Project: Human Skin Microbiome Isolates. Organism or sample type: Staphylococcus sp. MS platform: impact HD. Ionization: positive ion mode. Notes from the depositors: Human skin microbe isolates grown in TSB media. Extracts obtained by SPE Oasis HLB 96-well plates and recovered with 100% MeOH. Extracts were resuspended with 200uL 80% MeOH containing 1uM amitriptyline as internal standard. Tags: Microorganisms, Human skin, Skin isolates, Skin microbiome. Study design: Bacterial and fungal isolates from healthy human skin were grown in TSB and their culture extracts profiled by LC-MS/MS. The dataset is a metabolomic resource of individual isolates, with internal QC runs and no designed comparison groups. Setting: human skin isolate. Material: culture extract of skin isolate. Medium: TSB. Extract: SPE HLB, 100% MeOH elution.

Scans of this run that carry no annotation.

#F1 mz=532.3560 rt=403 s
532.3561 (1000)
495.2998 (23)
377.1795 (19)
529.4147 (12)
530.4164 (12)
496.3024 (12)
361.1893 (8)
530.3356 (8)
419.1896 (8)
473.3995 (7)

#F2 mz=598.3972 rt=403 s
598.3969 (1000)
596.6010 (59)
595.3466 (16)
200.9348 (14)
595.6014 (14)
330.3278 (13)
311.2984 (12)
133.0617 (12)
195.0810 (12)
252.8612 (10)

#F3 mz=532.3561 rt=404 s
532.3555 (1000)
495.2969 (65)
417.2455 (18)
496.3005 (16)
361.1884 (15)
530.4209 (14)
377.1811 (13)
529.3782 (13)
133.0621 (12)
529.4156 (11)

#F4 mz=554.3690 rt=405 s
554.3695 (1000)
551.6281 (180)
229.1392 (42)
552.6273 (35)
183.1335 (17)
550.6329 (16)
326.1956 (12)
133.0613 (11)
211.1325 (10)
551.3817 (10)

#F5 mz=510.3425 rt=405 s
510.3420 (1000)
283.2522 (166)
256.2503 (136)
274.2595 (23)
507.2478 (19)
191.0489 (14)
507.3292 (13)
133.0639 (13)
411.1561 (13)
285.2534 (12)

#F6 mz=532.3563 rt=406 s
532.3558 (1000)
495.2978 (157)
529.4188 (34)
361.1836 (32)
496.2978 (21)
363.1679 (20)
530.4232 (19)
305.1224 (19)
282.2688 (17)
417.2481 (16)

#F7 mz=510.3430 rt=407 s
510.3417 (1000)
256.2498 (162)
283.2504 (154)
257.2524 (39)
507.3407 (30)
251.1043 (20)
277.1269 (16)
228.2184 (16)
284.2654 (16)
335.1708 (14)

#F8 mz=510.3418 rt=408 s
510.3409 (1000)
283.2497 (419)
256.2499 (371)
257.2513 (115)
228.2164 (70)
284.2559 (67)
155.0844 (57)
274.2552 (56)
507.3048 (56)
325.1458 (37)

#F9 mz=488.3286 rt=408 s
488.3279 (1000)
485.3956 (94)
229.1398 (84)
485.3420 (81)
377.1828 (76)
485.4707 (76)
184.8694 (46)
485.2617 (44)
485.1880 (44)
200.9324 (40)

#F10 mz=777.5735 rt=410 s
777.5736 (1000)
194.9821 (25)
775.5673 (24)
226.9347 (13)
198.9614 (13)

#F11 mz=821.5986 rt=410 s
821.5996 (1000)
753.4787 (16)
284.8025 (16)

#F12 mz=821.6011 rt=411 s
821.5999 (1000)
523.4706 (48)
216.9043 (26)
754.4803 (23)

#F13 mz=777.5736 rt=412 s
777.5723 (1000)
775.4925 (29)
774.5190 (26)
194.9827 (25)
198.9632 (18)
184.8724 (17)

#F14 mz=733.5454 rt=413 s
733.5452 (1000)
194.9854 (428)
731.5095 (57)
198.9581 (54)
538.4876 (47)
181.0666 (39)
184.8695 (30)
565.5104 (29)
351.1677 (27)
178.8823 (25)

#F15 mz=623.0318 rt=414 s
540.0041 (1000)
623.0314 (908)
477.9848 (384)
558.0157 (320)
393.9640 (236)
475.9907 (220)
455.9817 (207)
413.9699 (153)
415.9669 (130)
331.9441 (115)

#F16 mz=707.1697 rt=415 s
707.1688 (1000)
607.3918 (79)
608.3865 (53)
537.4895 (42)
194.9862 (41)
705.3894 (41)
663.4579 (38)
198.9565 (34)
495.2568 (33)
301.0500 (32)

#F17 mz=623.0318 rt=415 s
540.0034 (1000)
623.0310 (835)
477.9855 (385)
558.0153 (328)
393.9650 (222)
475.9900 (220)
455.9813 (205)
413.9723 (138)
415.9651 (131)
331.9442 (126)

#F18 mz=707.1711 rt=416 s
707.1711 (1000)
607.3932 (55)
551.3248 (48)
495.2649 (41)
284.7997 (32)
284.9995 (25)
705.3746 (24)
663.4512 (23)
552.3486 (22)
223.0468 (22)

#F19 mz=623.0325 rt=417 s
540.0038 (1000)
623.0320 (826)
477.9859 (347)
558.0149 (337)
393.9643 (222)
475.9913 (221)
455.9846 (206)
413.9716 (130)
415.9682 (127)
331.9443 (106)

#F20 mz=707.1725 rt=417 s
707.1698 (1000)
495.2588 (324)
551.3239 (237)
663.4598 (209)
607.3860 (190)
537.4946 (123)
194.9869 (112)
705.3865 (104)
552.3331 (93)
608.3989 (86)

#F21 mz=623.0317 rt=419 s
540.0032 (1000)
623.0318 (851)
477.9850 (402)
558.0153 (341)
475.9908 (255)
393.9652 (254)
455.9821 (183)
413.9704 (153)
415.9650 (152)
331.9437 (107)

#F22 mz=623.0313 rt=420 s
540.0034 (1000)
623.0317 (961)
477.9854 (385)
558.0146 (308)
475.9893 (262)
393.9647 (252)
455.9818 (185)
415.9659 (147)
413.9701 (126)
331.9444 (125)

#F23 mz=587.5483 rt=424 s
587.5467 (1000)
519.2548 (69)
585.4337 (40)
558.0120 (34)
252.8625 (18)
529.4512 (17)
179.0871 (14)
531.4070 (14)
585.5264 (14)
520.2650 (13)

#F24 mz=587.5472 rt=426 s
587.5468 (1000)
519.2559 (56)
585.4364 (40)
585.4830 (30)
558.0115 (19)
585.5343 (14)
520.2634 (12)
586.0427 (10)

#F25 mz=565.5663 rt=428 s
282.2683 (1000)
310.3001 (998)
311.3004 (231)
299.2922 (216)
327.3239 (190)
284.2791 (152)
309.3146 (149)
283.2720 (147)
281.2835 (92)
312.3100 (56)

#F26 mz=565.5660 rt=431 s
310.3005 (1000)
282.2665 (868)
311.3034 (219)
283.2714 (214)
299.2937 (152)
327.3273 (149)
309.3195 (129)
281.2835 (116)
284.2812 (89)
312.3112 (64)

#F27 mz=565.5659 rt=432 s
282.2675 (1000)
310.3001 (907)
311.3020 (250)
283.2705 (194)
299.2944 (189)
327.3262 (156)
281.2819 (127)
309.3155 (84)
284.2788 (76)
328.3291 (73)

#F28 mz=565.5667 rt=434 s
282.2668 (1000)
310.3004 (989)
311.3024 (250)
283.2696 (241)
299.2928 (167)
309.3168 (156)
327.3266 (151)
281.2829 (127)
300.2955 (71)
312.3047 (47)

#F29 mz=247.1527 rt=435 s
124.0637 (1000)
148.0664 (253)
165.0945 (119)
107.0348 (95)
125.0678 (71)

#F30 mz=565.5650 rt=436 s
310.3011 (1000)
282.2672 (928)
283.2712 (303)
311.3024 (221)
299.2947 (174)
281.2824 (152)
327.3255 (130)
309.3164 (127)
284.2804 (90)
300.2970 (51)

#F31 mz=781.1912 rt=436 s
781.1899 (1000)
116.1182 (154)
105.0441 (53)
607.3851 (43)
299.0541 (41)
117.1222 (41)
122.0733 (38)
608.3889 (37)
663.4522 (36)
779.5154 (34)

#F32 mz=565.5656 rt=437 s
282.2677 (1000)
310.3004 (956)
283.2705 (242)
311.3029 (222)
281.2839 (170)
299.2962 (162)
309.3130 (152)
327.3275 (125)

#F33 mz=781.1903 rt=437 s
781.1891 (1000)
116.1190 (179)
122.0735 (81)
105.0445 (68)
355.0631 (62)
607.3865 (51)
299.0530 (45)
779.5237 (42)
495.2631 (41)
357.0595 (39)

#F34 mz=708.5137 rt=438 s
551.3249 (1000)
495.2647 (901)
607.3909 (742)
663.4534 (641)
608.3913 (424)
552.3323 (371)
664.4598 (329)
496.2639 (271)
439.1974 (241)
705.3801 (132)

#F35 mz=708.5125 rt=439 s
495.2628 (1000)
551.3257 (969)
607.3900 (571)
663.4542 (515)
608.3907 (409)
496.2663 (368)
664.4545 (298)
552.3294 (292)
439.1978 (220)
497.2713 (118)

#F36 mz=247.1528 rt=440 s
124.0633 (1000)
148.0663 (200)
165.0936 (127)
125.0668 (82)
107.0346 (73)
120.0570 (43)

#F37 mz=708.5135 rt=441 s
495.2617 (1000)
551.3259 (839)
607.3875 (732)
663.4542 (528)
496.2663 (390)
552.3321 (381)
664.4615 (283)
608.3981 (269)
705.3839 (168)
609.4002 (100)

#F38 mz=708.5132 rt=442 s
495.2620 (1000)
551.3268 (972)
607.3909 (789)
663.4523 (497)
552.3314 (379)
608.3954 (334)
496.2685 (262)
664.4599 (253)
439.1963 (138)
705.3972 (100)

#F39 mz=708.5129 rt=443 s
495.2643 (1000)
607.3917 (878)
551.3264 (871)
663.4536 (623)
608.3932 (475)
552.3322 (414)
496.2706 (317)
664.4564 (260)
439.2024 (243)
705.3864 (105)

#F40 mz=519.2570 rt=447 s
519.2575 (1000)
517.3642 (158)
184.8693 (47)
517.3234 (45)
459.2975 (39)
175.0145 (33)
516.4433 (32)
162.9773 (31)
209.9291 (31)

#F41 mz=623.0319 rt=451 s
540.0049 (1000)
623.0313 (913)
477.9840 (393)
558.0157 (335)
475.9888 (235)
393.9628 (222)
455.9828 (183)
415.9655 (148)
413.9709 (126)
331.9457 (125)

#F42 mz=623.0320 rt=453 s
540.0028 (1000)
623.0306 (820)
477.9849 (396)
558.0146 (379)
393.9657 (245)
455.9825 (214)
475.9896 (186)
413.9720 (175)
415.9637 (149)
541.0100 (109)

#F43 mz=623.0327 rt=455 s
540.0044 (1000)
623.0317 (877)
477.9825 (488)
558.0137 (365)
475.9897 (268)
393.9648 (242)
455.9843 (197)
415.9641 (161)
413.9718 (147)
331.9440 (144)

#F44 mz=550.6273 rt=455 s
550.6266 (1000)
298.3365 (103)
90.9500 (30)
547.3707 (29)
158.9425 (29)
229.1394 (25)
132.9629 (23)
313.1677 (23)
548.4719 (22)
211.1275 (21)

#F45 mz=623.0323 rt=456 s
540.0020 (1000)
623.0302 (958)
477.9861 (377)
558.0126 (358)
393.9626 (224)
413.9718 (222)
475.9897 (204)
415.9679 (173)
455.9862 (154)
331.9450 (143)

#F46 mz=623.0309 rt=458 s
540.0039 (1000)
623.0314 (754)
477.9851 (335)
558.0130 (281)
393.9633 (215)
475.9923 (190)
415.9656 (167)
455.9820 (152)
541.0049 (109)
413.9713 (104)

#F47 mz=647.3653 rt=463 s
647.3646 (1000)
226.9361 (42)
645.5393 (41)
158.9434 (39)
441.2899 (35)
172.9633 (32)
291.1068 (31)
240.9548 (25)
90.9500 (23)
181.0632 (23)

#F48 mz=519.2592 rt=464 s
519.2590 (1000)
517.3690 (172)
517.4572 (46)
517.2746 (35)
459.4085 (30)
277.1293 (29)

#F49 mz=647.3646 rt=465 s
647.3651 (1000)
347.1673 (23)
645.4875 (18)
172.9591 (16)
441.2799 (15)
226.9337 (15)
147.0937 (13)
240.9521 (13)
291.1005 (13)
645.4274 (12)

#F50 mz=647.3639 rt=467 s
647.3640 (1000)
347.1721 (26)
226.9339 (21)
441.2829 (19)
158.9449 (19)
90.9486 (18)
645.4817 (18)
645.5429 (15)
644.5258 (13)
147.0939 (12)

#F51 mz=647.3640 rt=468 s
647.3640 (1000)
608.4167 (36)
347.1682 (34)
158.9446 (29)
147.0930 (21)
645.4866 (21)
441.2839 (19)
226.9374 (18)
609.4285 (16)
644.5509 (15)

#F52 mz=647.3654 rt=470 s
647.3638 (1000)
608.4144 (302)
609.4214 (140)
347.1717 (122)
441.2878 (116)
158.9467 (81)
644.5306 (79)
172.9604 (74)
226.9390 (71)
645.4851 (62)

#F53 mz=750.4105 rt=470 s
709.3817 (1000)
711.3836 (533)
710.3849 (477)
712.3843 (235)
198.9562 (46)
226.9346 (40)

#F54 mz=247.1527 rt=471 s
124.0636 (1000)
148.0656 (311)
107.0348 (125)
165.0934 (62)
125.0668 (41)

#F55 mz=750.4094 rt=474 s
709.3827 (1000)
711.3815 (601)
710.3856 (455)
712.3856 (194)

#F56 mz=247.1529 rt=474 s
124.0636 (1000)
148.0659 (218)
165.0935 (123)
125.0658 (66)
107.0349 (60)
189.0978 (44)

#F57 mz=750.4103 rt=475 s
709.3814 (1000)
711.3816 (521)
710.3841 (498)
712.3842 (233)

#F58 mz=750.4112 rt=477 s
709.3829 (1000)
711.3820 (523)
710.3863 (474)
712.3862 (195)

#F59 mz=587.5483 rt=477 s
587.5482 (1000)
519.2592 (314)
585.4460 (132)
520.2668 (84)
585.5240 (61)
474.3152 (54)
132.9655 (34)
521.2607 (33)
226.9297 (31)
158.9422 (30)

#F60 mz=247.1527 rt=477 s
124.0636 (1000)
148.0643 (240)
165.0933 (114)
107.0355 (76)
125.0659 (53)
83.0331 (42)
